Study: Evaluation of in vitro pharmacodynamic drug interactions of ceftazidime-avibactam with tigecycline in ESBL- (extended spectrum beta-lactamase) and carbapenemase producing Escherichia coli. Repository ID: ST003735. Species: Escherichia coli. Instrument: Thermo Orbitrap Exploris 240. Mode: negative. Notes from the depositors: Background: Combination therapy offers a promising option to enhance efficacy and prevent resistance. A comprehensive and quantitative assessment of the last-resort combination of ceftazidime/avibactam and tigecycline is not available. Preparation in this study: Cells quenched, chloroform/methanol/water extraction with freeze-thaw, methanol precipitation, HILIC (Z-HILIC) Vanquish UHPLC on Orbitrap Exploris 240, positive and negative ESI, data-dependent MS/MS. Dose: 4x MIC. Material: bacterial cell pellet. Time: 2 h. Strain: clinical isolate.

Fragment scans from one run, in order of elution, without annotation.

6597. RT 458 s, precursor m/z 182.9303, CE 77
45.9936 Th / 4.0
61.9885 Th / 100.0
182.9303 Th / 19.2

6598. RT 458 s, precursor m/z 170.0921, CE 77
72.0090 Th / 75.9
109.0756 Th / 18.0
134.8657 Th / 62.6
153.0654 Th / 100.0
170.0923 Th / 71.0

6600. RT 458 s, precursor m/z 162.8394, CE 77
162.8401 Th / 100.0

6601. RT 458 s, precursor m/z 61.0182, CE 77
61.0182 Th / 100.0

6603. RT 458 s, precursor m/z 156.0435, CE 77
45.9935 Th / 3.1
61.9885 Th / 100.0

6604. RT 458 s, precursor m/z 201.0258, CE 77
59.0139 Th / 100.0
91.1132 Th / 2.0
157.0358 Th / 5.5
201.0265 Th / 6.1

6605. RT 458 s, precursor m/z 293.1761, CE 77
71.0143 Th / 4.8
71.0666 Th / 3.7
155.8371 Th / 3.5
192.1164 Th / 7.3
220.1470 Th / 55.3
221.1548 Th / 100.0
236.1059 Th / 47.5
274.8821 Th / 11.0

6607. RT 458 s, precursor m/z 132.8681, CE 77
97.9322 Th / 2.4
102.9224 Th / 1.9
132.8682 Th / 100.0

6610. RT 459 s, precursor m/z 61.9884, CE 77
45.9935 Th / 6.3
61.9885 Th / 100.0

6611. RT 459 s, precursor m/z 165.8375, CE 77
55.2679 Th / 1.3
63.7252 Th / 1.3
103.6493 Th / 1.4
108.2058 Th / 1.3
123.8179 Th / 1.5
130.3248 Th / 1.3
165.8376 Th / 100.0

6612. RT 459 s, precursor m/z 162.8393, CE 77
42.8002 Th / 93.6
43.5008 Th / 80.8
51.7247 Th / 98.5
60.3457 Th / 84.7
63.6305 Th / 88.6
72.0089 Th / 100.0
94.3516 Th / 90.6
100.3728 Th / 92.7
119.7553 Th / 83.1

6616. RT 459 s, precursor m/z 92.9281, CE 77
51.9136 Th / 6.2
61.0290 Th / 6.2
70.0942 Th / 6.2
92.9282 Th / 100.0

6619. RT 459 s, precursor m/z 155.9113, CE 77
45.9935 Th / 3.4
61.9885 Th / 100.0
155.9114 Th / 52.5

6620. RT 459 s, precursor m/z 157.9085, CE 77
45.9935 Th / 3.0
61.9885 Th / 100.0
157.9085 Th / 33.9

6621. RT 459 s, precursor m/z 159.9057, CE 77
45.9935 Th / 3.1
53.9210 Th / 2.1
58.0301 Th / 2.0
61.9885 Th / 100.0
159.9056 Th / 30.2

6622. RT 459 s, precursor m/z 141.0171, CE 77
59.0139 Th / 100.0

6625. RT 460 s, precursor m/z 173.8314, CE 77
43.2512 Th / 10.9
44.8227 Th / 10.8
46.9232 Th / 13.4
50.2859 Th / 11.8
162.7530 Th / 11.4
173.8319 Th / 100.0

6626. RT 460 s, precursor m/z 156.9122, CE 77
45.0620 Th / 2.8
45.9936 Th / 3.3
53.9971 Th / 3.2
54.0007 Th / 2.8
59.0140 Th / 22.8
61.9885 Th / 100.0
62.9855 Th / 2.8
91.1137 Th / 3.0
156.9123 Th / 34.7

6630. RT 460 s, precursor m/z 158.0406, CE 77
45.9935 Th / 2.5
61.9885 Th / 100.0

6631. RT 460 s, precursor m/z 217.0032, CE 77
59.0140 Th / 100.0
122.0808 Th / 4.2
141.0292 Th / 4.6
174.9925 Th / 30.8

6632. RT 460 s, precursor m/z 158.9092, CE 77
45.9937 Th / 5.8
59.0140 Th / 5.0
61.9885 Th / 100.0
82.0840 Th / 4.2
116.9290 Th / 7.2
116.9384 Th / 4.3
152.1629 Th / 4.7
158.9094 Th / 37.0

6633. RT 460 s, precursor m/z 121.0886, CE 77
41.9078 Th / 4.1
46.0713 Th / 3.3
52.0605 Th / 3.3
121.0887 Th / 100.0

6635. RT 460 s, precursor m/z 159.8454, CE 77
45.9935 Th / 3.3
61.9885 Th / 100.0
159.8454 Th / 15.7

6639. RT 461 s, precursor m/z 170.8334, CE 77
170.8336 Th / 100.0

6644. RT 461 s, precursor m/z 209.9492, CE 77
61.9885 Th / 100.0
63.9929 Th / 2.2
165.9539 Th / 2.5
203.1562 Th / 2.3

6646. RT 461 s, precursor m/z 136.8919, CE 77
99.9257 Th / 11.6
136.8919 Th / 100.0

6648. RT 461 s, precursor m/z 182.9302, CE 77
45.9935 Th / 3.5
61.9885 Th / 100.0
182.9304 Th / 30.5

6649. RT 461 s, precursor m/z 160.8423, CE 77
61.9884 Th / 2.2
116.9287 Th / 0.9
160.8425 Th / 100.0

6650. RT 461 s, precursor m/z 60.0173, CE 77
60.0173 Th / 100.0

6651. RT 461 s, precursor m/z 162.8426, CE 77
100.0702 Th / 0.7
117.9927 Th / 0.6
162.8400 Th / 100.0

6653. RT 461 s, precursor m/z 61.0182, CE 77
61.0182 Th / 100.0

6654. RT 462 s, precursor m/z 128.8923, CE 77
42.2103 Th / 1.1
43.8428 Th / 1.0
44.7259 Th / 1.1
98.5135 Th / 1.1
99.5343 Th / 1.1
108.2637 Th / 1.1
128.8924 Th / 100.0

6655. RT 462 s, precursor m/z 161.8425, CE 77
41.0935 Th / 10.1
53.1834 Th / 10.1
56.3530 Th / 11.2
61.9885 Th / 44.4
63.3416 Th / 8.7
94.5384 Th / 11.3
161.8425 Th / 100.0

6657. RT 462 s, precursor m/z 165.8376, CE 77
44.2545 Th / 1.1
88.0511 Th / 1.0
106.4636 Th / 1.1
156.2681 Th / 1.1
165.8377 Th / 100.0

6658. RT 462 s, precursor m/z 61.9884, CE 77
45.9935 Th / 7.7
61.9885 Th / 100.0

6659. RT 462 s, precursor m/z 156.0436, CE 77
45.9935 Th / 2.9
61.9885 Th / 100.0

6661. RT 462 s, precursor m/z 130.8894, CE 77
85.0660 Th / 1.0
87.0453 Th / 2.2
113.0610 Th / 0.7
113.1028 Th / 0.7
130.8896 Th / 100.0

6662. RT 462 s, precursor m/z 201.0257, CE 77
59.0139 Th / 100.0
157.0357 Th / 8.2
201.0257 Th / 5.5

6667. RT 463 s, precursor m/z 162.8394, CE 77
43.0660 Th / 0.6
162.8401 Th / 100.0

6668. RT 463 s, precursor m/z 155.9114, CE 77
45.9935 Th / 3.3
61.9885 Th / 100.0
155.9114 Th / 46.6

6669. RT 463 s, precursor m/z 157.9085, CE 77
45.9936 Th / 3.2
61.9885 Th / 100.0
157.9085 Th / 32.8

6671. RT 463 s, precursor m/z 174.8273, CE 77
43.0790 Th / 1.8
54.6722 Th / 2.0
94.9325 Th / 2.1
174.8285 Th / 100.0

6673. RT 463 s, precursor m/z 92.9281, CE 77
52.2138 Th / 5.2
63.4095 Th / 6.6
92.9282 Th / 100.0

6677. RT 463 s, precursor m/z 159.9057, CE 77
61.9885 Th / 100.0
63.9929 Th / 2.4
159.9058 Th / 39.9

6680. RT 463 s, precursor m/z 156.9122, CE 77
45.9938 Th / 5.5
56.9806 Th / 2.4
59.0140 Th / 16.4
61.9885 Th / 100.0
114.9193 Th / 2.2
156.9125 Th / 33.7

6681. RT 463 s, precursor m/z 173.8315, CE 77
40.0793 Th / 15.0
43.6208 Th / 14.3
44.0769 Th / 15.2
53.8385 Th / 14.5
155.9472 Th / 18.6
173.8311 Th / 100.0

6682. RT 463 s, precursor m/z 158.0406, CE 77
45.9935 Th / 3.1
61.9885 Th / 100.0

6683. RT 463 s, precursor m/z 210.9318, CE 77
61.9885 Th / 100.0
62.9854 Th / 3.6
155.8863 Th / 3.9

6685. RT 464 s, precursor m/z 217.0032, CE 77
49.9756 Th / 3.1
59.0139 Th / 100.0
107.8961 Th / 3.1
174.9922 Th / 22.4
217.0002 Th / 6.0

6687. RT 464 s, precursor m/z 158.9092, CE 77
40.9921 Th / 3.7
53.0820 Th / 4.9
61.9885 Th / 100.0
69.0714 Th / 4.2
93.1245 Th / 4.1
99.9263 Th / 4.4
114.9202 Th / 7.5
116.9290 Th / 12.5
158.9091 Th / 44.9

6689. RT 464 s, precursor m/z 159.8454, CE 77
45.9934 Th / 2.7
61.9884 Th / 100.0
63.9930 Th / 2.7
159.8455 Th / 11.7

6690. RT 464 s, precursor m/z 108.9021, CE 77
48.8714 Th / 36.6
91.6822 Th / 34.8
108.9022 Th / 100.0

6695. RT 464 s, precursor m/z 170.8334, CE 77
128.9009 Th / 0.8
170.8335 Th / 100.0

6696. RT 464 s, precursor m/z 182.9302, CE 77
45.9935 Th / 3.6
61.9885 Th / 100.0
182.9302 Th / 17.6

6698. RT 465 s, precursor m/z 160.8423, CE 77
61.9884 Th / 4.7
67.0962 Th / 0.9
87.0385 Th / 1.2
116.9288 Th / 2.0
160.8424 Th / 100.0

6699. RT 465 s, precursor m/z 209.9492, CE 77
61.9885 Th / 100.0
209.9494 Th / 13.0

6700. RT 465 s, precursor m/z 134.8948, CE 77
50.0781 Th / 1.1
75.8794 Th / 1.0
87.0774 Th / 1.3
92.0257 Th / 1.4
99.9259 Th / 16.2
134.8948 Th / 100.0

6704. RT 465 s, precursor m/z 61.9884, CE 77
45.9935 Th / 6.5
61.9885 Th / 100.0

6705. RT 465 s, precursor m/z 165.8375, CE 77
51.4798 Th / 2.1
56.5040 Th / 1.9
124.4993 Th / 2.2
165.8376 Th / 100.0

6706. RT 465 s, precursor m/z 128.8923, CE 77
128.8679 Th / 0.6
128.8723 Th / 0.5
128.8924 Th / 100.0
129.0390 Th / 1.3
129.0563 Th / 0.6

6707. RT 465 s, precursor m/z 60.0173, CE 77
59.0139 Th / 0.5
60.0173 Th / 100.0

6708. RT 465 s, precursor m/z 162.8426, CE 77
110.1418 Th / 0.9
111.5389 Th / 1.1
162.8400 Th / 100.0

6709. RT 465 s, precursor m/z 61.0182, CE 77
61.0181 Th / 100.0

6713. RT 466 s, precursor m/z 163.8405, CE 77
50.9571 Th / 1.4
63.7027 Th / 1.4
76.4555 Th / 1.5
91.8354 Th / 1.4
163.8406 Th / 100.0

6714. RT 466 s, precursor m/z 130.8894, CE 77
87.0447 Th / 1.0
130.8895 Th / 100.0

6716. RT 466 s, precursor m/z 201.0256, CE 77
59.0139 Th / 100.0
157.0362 Th / 7.3
165.8376 Th / 2.3
201.0260 Th / 6.2

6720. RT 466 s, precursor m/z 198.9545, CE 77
127.0526 Th / 13.1
163.8408 Th / 16.7
180.9445 Th / 22.7
198.9546 Th / 100.0

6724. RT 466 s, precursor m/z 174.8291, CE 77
74.0602 Th / 3.6
174.8280 Th / 100.0

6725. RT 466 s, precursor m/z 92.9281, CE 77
57.9997 Th / 3.5
62.8998 Th / 3.2
92.9282 Th / 100.0

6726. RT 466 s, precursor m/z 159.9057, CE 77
61.9884 Th / 100.0
63.9929 Th / 3.9
159.9058 Th / 35.0

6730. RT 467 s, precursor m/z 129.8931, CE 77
104.0135 Th / 4.0
129.8932 Th / 100.0

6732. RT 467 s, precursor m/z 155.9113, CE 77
45.9936 Th / 2.7
61.9885 Th / 100.0
155.9114 Th / 49.1

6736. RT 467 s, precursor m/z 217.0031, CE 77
51.9536 Th / 5.9
59.0139 Th / 100.0
174.9937 Th / 32.4
212.2479 Th / 6.3

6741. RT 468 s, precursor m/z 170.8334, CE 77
59.0913 Th / 1.4
128.9015 Th / 1.5
170.8335 Th / 100.0

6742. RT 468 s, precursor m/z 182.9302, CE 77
45.9936 Th / 5.9
52.0096 Th / 3.2
61.9885 Th / 100.0
182.9309 Th / 21.8

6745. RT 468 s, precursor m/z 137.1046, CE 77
51.0309 Th / 5.2
93.0347 Th / 8.6
99.9263 Th / 15.4
137.1049 Th / 100.0

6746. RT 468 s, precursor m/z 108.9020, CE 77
43.9895 Th / 44.5
56.2026 Th / 48.3
68.8489 Th / 42.2
87.7840 Th / 42.8
99.9445 Th / 44.7
108.9023 Th / 100.0

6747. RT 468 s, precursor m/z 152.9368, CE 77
42.2980 Th / 46.6
108.9474 Th / 100.0
110.9264 Th / 71.6
115.6220 Th / 51.0

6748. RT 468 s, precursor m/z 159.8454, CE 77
55.8909 Th / 8.5
61.9884 Th / 100.0
159.8456 Th / 38.8

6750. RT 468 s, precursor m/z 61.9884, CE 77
45.9935 Th / 6.6
61.9885 Th / 100.0

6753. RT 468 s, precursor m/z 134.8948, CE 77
92.0256 Th / 3.3
99.9260 Th / 14.9
134.8949 Th / 100.0

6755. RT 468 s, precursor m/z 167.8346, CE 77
40.3354 Th / 15.2
78.0113 Th / 13.9
89.7324 Th / 15.6
120.5142 Th / 11.6
147.7829 Th / 12.5
167.8342 Th / 100.0

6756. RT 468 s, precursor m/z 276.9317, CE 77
107.7360 Th / 26.0
115.6802 Th / 27.7
117.2991 Th / 22.8
122.8731 Th / 22.6
140.6031 Th / 22.8
153.2543 Th / 25.2
165.5460 Th / 29.8
182.4326 Th / 25.0
253.7091 Th / 22.8
258.9214 Th / 100.0
276.9339 Th / 79.2

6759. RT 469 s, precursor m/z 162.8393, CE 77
44.9006 Th / 1.3
88.9328 Th / 1.4
90.0748 Th / 1.2
162.8398 Th / 100.0

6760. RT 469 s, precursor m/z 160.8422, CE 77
70.5444 Th / 2.2
148.2472 Th / 2.0
158.1762 Th / 2.4
160.8425 Th / 100.0

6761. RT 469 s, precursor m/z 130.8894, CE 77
40.9552 Th / 0.6
64.9310 Th / 0.7
87.0453 Th / 6.6
128.1666 Th / 0.6
130.8895 Th / 100.0

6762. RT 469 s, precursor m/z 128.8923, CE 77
56.9086 Th / 1.4
78.0491 Th / 1.0
85.0302 Th / 1.0
128.8924 Th / 100.0

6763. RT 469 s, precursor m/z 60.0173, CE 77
59.0140 Th / 0.7
60.0173 Th / 100.0

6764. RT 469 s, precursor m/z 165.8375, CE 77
42.7198 Th / 5.7
45.1056 Th / 5.4
60.9209 Th / 5.8
71.1246 Th / 5.7
100.1653 Th / 5.8
113.5896 Th / 5.4
127.5736 Th / 5.6
164.1100 Th / 5.9
165.8376 Th / 100.0

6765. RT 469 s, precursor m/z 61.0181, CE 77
41.0289 Th / 1.3
45.3248 Th / 1.3
57.9573 Th / 1.1
61.0182 Th / 100.0

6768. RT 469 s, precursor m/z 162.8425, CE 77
44.0272 Th / 1.5
136.1759 Th / 1.5
156.0471 Th / 1.5
162.8397 Th / 100.0
